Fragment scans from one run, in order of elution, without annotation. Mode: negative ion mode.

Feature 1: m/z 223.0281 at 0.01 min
strong (>30%): 223.0280
weak (<5%): 74.9893 89.1251 93.0000 95.8595 135.1549 149.0084 173.9684 174.1263 206.9967

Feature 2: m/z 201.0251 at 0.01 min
strong (>30%): 59.0124
medium (5-30%): 158.8920 159.0142 201.0248
weak (<5%): 157.0344 159.8925

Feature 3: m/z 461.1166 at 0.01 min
strong (>30%): 89.0414 371.0660
medium (5-30%): 281.0146 286.7475 339.0036 355.0345 371.1108 445.0851
weak (<5%): 282.9943 430.8252

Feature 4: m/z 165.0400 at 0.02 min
strong (>30%): 149.0085
medium (5-30%): 74.9894 93.0000 165.0398
weak (<5%): 91.0206 138.0549 147.8921 150.0094

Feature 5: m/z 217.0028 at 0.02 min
strong (>30%): 59.0124 174.9918
medium (5-30%): 95.8701 135.1489 199.8511 201.0300 201.0659 217.0024

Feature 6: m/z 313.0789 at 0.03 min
strong (>30%): 91.0206
medium (5-30%): 93.0000
weak (<5%): 92.0169 124.1504 163.8571

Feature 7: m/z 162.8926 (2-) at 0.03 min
strong (>30%): 162.8925
medium (5-30%): 105.0444
weak (<5%): 55.1027 64.0177 80.7015 90.5847 115.2556 120.0554 145.0755 145.8900

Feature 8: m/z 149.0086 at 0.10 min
strong (>30%): 149.0085
medium (5-30%): 65.0130 65.9970 74.9891 91.0287 98.0135 107.0606 131.0605

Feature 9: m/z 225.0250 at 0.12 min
strong (>30%): 225.0253
weak (<5%): 84.0912 88.0081 101.0407 110.8927 151.0055

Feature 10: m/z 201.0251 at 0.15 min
strong (>30%): 59.0124
medium (5-30%): 159.0140 201.0249
weak (<5%): 99.9243 157.0348 158.8924 159.8928

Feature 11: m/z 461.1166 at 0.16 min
strong (>30%): 89.0414 371.0661
medium (5-30%): 281.0158 282.9957 339.0035 355.0341 445.0847
weak (<5%): 223.0287 299.1089 461.1167

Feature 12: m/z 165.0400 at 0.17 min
strong (>30%): 149.0085
medium (5-30%): 74.9892 75.0073 92.9999 165.0397
weak (<5%): 59.0124 72.9916 91.0207 129.0180 147.0287

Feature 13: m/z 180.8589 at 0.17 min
strong (>30%): 180.8584
weak (<5%): 59.0124 123.0549

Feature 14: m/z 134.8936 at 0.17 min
strong (>30%): 134.8935
medium (5-30%): 75.0073
weak (<5%): 59.0124 72.9917 89.0230 99.9244

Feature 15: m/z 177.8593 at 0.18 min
strong (>30%): 177.8592
weak (<5%): 65.0130 106.0397 111.1464 120.0555 145.8896

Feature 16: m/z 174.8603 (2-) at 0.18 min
strong (>30%): 174.8601
medium (5-30%): 87.0074 92.9266 115.0024
weak (<5%): 59.0123 71.0123 78.8455 90.0080 116.9272 142.8899

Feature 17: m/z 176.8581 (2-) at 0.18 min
strong (>30%): 176.8579
medium (5-30%): 94.9237
weak (<5%): 80.4320 96.2871 98.8798 116.9270 120.8621 122.0528 132.7450 148.6255

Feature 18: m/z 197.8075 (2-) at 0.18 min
strong (>30%): 160.8411 162.8382 197.8075
medium (5-30%): 160.8854 181.8566
weak (<5%): 116.0704 141.7515 162.4749 163.8868 169.5956

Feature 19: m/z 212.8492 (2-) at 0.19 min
strong (>30%): 94.9237
medium (5-30%): 87.0073 92.9266 96.9208 180.8583
weak (<5%): 96.5517 104.3180 127.0000 145.0605 151.0000

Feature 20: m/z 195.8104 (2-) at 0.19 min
strong (>30%): 160.8411 195.8105
medium (5-30%): 160.8850 179.8583
weak (<5%): 64.5597 72.8043 75.0073 110.0711 110.4740 158.8849

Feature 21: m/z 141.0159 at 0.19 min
strong (>30%): 59.0124

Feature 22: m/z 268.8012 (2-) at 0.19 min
strong (>30%): 92.9266 94.9236
medium (5-30%): 150.8856 152.8827
weak (<5%): 210.8413

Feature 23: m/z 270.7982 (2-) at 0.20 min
strong (>30%): 92.9266 94.9237
medium (5-30%): 96.9207 152.8826 154.8797
weak (<5%): 87.0074 150.8854 166.9485 184.9603 212.8415

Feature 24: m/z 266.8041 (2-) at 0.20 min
strong (>30%): 92.9266
medium (5-30%): 150.8855
weak (<5%): 93.0202 208.8452

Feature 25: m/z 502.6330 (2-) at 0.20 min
strong (>30%): 92.9266 94.9237
medium (5-30%): 116.9714 150.8855 152.8828 208.8451 210.8417 266.8036 268.8008 270.7990

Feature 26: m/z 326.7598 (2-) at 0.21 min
strong (>30%): 92.9266 94.9237
medium (5-30%): 150.8856 152.8826 210.8417
weak (<5%): 199.8023 208.8453 221.3056 268.8023

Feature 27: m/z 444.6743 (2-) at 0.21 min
strong (>30%): 92.9266 94.9236 116.9712
medium (5-30%): 59.0124 141.0159 150.8855 152.8826 210.8425 268.8019 270.7984

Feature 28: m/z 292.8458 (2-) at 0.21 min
strong (>30%): 92.9266 94.9237
medium (5-30%): 152.8825
weak (<5%): 116.9708 150.8858 210.8419

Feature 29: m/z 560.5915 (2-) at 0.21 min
strong (>30%): 92.9266 94.9236 268.8009
medium (5-30%): 116.9713 150.8857 152.8827 208.8451 210.8421 266.8038 270.7975

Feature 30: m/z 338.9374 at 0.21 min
strong (>30%): 92.9266
medium (5-30%): 116.9711

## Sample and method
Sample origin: Homo sapiens
Instrument: Thermo Scientific Q Exactive Orbitrap
Preparation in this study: 40 µL CSF extracted with cold MeOH:MeCN:H2O (5:3:2), shaken, centrifuged; supernatant analysed by UHPLC-MS on Q Exactive or Exploris 120, positive and negative modes, metabolomics, lipidomics and oxylipin panels.
Material: cerebrospinal fluid
Time: run-in start (before transplantation)
Treatment: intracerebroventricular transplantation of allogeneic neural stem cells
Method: lipidomics negative mode
Clinical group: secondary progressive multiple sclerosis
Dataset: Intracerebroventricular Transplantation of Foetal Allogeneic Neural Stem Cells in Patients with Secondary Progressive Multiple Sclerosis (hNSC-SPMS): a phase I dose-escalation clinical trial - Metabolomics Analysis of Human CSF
